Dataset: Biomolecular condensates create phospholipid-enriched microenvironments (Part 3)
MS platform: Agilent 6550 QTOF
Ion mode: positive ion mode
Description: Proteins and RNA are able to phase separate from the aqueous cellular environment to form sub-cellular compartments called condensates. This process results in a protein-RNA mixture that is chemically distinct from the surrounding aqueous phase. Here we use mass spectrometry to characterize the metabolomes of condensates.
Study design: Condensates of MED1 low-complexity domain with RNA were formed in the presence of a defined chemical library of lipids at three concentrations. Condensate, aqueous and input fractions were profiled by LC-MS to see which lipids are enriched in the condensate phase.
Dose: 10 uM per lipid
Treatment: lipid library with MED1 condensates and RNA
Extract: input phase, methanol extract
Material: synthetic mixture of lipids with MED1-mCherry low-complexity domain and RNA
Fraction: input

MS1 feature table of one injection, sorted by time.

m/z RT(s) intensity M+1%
476.266 92 3.4e4 -
274.166 92 3.1e4 -
414.323 92 3.1e4 -
718.352 92 2.1e4 -
522.289 92 1.7e4 -
119.050 92 1.6e4 -
265.109 92 1.5e4 -
256.264 92 1.4e4 -
298.276 92 1.3e4 -
372.239 92 1.2e4 -
368.317 93 3.4e4 -
308.294 93 3.1e4 -
287.107 93 2.8e4 -
272.151 93 2.6e4 -
656.260 93 2.6e4 -
354.229 93 2.5e4 -
418.227 93 2.2e4 -
607.223 93 1.9e4 -
397.214 93 1.8e4 -
492.314 93 1.8e4 -
408.370 93 1.7e4 -
584.258 93 1.7e4 -
493.301 93 1.6e4 -
488.285 93 1.5e4 -
674.290 93 1.5e4 -
544.227 93 1.5e4 -
329.197 93 1.5e4 -
400.307 93 1.4e4 -
356.981 93 1.3e4 -
492.261 93 1.3e4 -
273.097 93 1.1e4 -
504.322 93 1.0e4 -
372.348 94 4.1e4 -
492.390 94 3.9e4 -
256.229 94 3.5e4 -
296.260 94 2.4e4 -
257.174 94 2.1e4 -
335.188 94 2.1e4 -
278.250 94 2.1e4 -
604.267 94 2.1e4 -
280.263 94 1.7e4 -
299.075 94 1.4e4 -
231.153 94 1.4e4 -
225.195 94 1.3e4 -
522.326 94 1.3e4 -
209.188 94 1.2e4 -
380.339 95 4.5e4 33
466.411 95 3.5e4 -
355.204 95 2.7e4 -
216.139 95 2.4e4 -
363.311 95 2.0e4 -
472.206 95 1.9e4 -
452.230 95 1.4e4 -
515.227 95 1.2e4 -
871.381 95 1.0e4 -
570.279 96 4.7e4 31
348.203 96 4.2e4 -
351.212 96 3.9e4 34
620.279 96 3.1e4 -
113.060 96 2.9e4 -
553.212 96 2.9e4 -
444.333 96 2.7e4 -
452.286 96 2.6e4 -
254.176 96 2.6e4 -
332.207 96 1.8e4 -
334.190 96 1.7e4 -
380.209 96 1.7e4 -
291.259 96 1.6e4 -
283.081 96 1.5e4 -
374.219 96 1.3e4 -
354.286 96 1.2e4 -
346.223 96 9.8e3 -
285.242 96 9.5e3 -
169.087 97 4.2e4 -
301.091 97 3.9e4 -
211.171 97 3.9e4 -
193.160 97 3.7e4 -
531.230 97 3.2e4 -
552.484 97 3.1e4 -
336.202 97 3.0e4 -
95.086 97 2.8e4 -
359.207 97 2.8e4 -
242.213 97 2.8e4 -
536.417 97 2.7e4 -
267.159 97 2.6e4 -
255.124 97 2.5e4 -
390.208 97 2.3e4 -
215.129 97 2.3e4 -
109.102 97 2.2e4 -
318.192 97 2.1e4 -
167.108 97 2.1e4 -
490.216 97 1.9e4 -
175.149 97 1.9e4 -
332.176 97 1.9e4 -
288.184 97 1.7e4 -
292.138 97 1.7e4 -
323.186 97 1.7e4 -
241.144 97 1.6e4 -
111.081 97 1.5e4 -
171.139 97 1.5e4 -
137.097 97 1.4e4 -
286.167 97 1.4e4 -
89.071 97 1.4e4 -
320.207 97 1.4e4 -
237.186 97 1.4e4 -
171.103 97 1.4e4 -
432.170 97 1.3e4 -
302.164 97 1.3e4 -
123.118 97 1.3e4 -
109.065 97 1.2e4 -
250.180 97 1.2e4 -
311.151 97 1.2e4 -
243.159 97 1.2e4 -
301.203 97 1.2e4 -
269.175 97 1.2e4 -
213.114 97 1.2e4 -
309.207 97 1.2e4 -
185.118 97 1.1e4 -
149.061 97 1.0e4 -
297.172 97 1.0e4 -
819.364 97 9.7e3 -
543.343 97 9.2e3 -
287.186 98 4.3e4 -
260.165 98 4.3e4 -
301.166 98 3.2e4 -
386.327 98 3.2e4 -
165.032 98 3.2e4 -
269.139 98 2.8e4 -
97.065 98 2.7e4 -
471.380 98 2.7e4 -
153.092 98 2.6e4 -
227.182 98 2.5e4 -
306.157 98 2.3e4 -
276.159 98 2.1e4 -
295.188 98 2.1e4 -
378.220 98 2.0e4 -
243.124 98 2.0e4 -
552.280 98 1.9e4 -
366.303 98 1.9e4 -
287.150 98 1.7e4 -
327.182 98 1.7e4 -
272.224 98 1.7e4 -
283.154 98 1.6e4 -
121.102 98 1.6e4 -
241.182 98 1.6e4 -
227.128 98 1.6e4 -
253.144 98 1.4e4 -
179.108 98 1.4e4 -
139.076 98 1.3e4 -
139.112 98 1.3e4 -
360.238 98 1.3e4 -
141.092 98 1.3e4 -
197.155 98 1.3e4 -
302.198 98 1.3e4 -
197.119 98 1.3e4 -
193.123 98 1.3e4 -
101.061 98 1.2e4 -
246.172 98 1.2e4 -
337.204 98 1.2e4 -
199.171 98 1.2e4 -
259.156 98 1.2e4 -
360.205 98 1.2e4 -
251.201 98 1.2e4 -
342.228 98 1.2e4 -
335.222 98 1.1e4 -
223.170 98 1.1e4 -
342.196 98 1.1e4 -
322.182 98 1.1e4 -
333.199 98 1.1e4 -
212.170 98 1.1e4 -
251.165 98 1.1e4 -
253.181 98 1.1e4 -
265.144 98 1.1e4 -
271.156 98 1.1e4 -
325.275 98 1.0e4 -
295.154 98 1.0e4 -
460.251 98 1.0e4 -
299.153 98 1.0e4 -
265.181 98 1.0e4 -
297.279 98 9.8e3 -
462.238 98 9.8e3 -
230.176 98 9.2e3 -
488.360 99 4.7e4 -
325.115 99 4.6e4 -
123.081 99 4.0e4 -
420.206 99 3.9e4 -
183.102 99 2.5e4 -
307.202 99 2.2e4 -
317.058 99 2.2e4 -
360.156 99 2.2e4 -
384.312 99 1.9e4 -
295.226 99 1.8e4 -
346.188 99 1.4e4 -
251.130 99 1.2e4 -
773.587 99 1.2e4 -
196.170 99 1.1e4 -
223.134 99 1.1e4 -
330.267 99 1.1e4 -
281.175 99 1.0e4 -
235.169 99 1.0e4 -
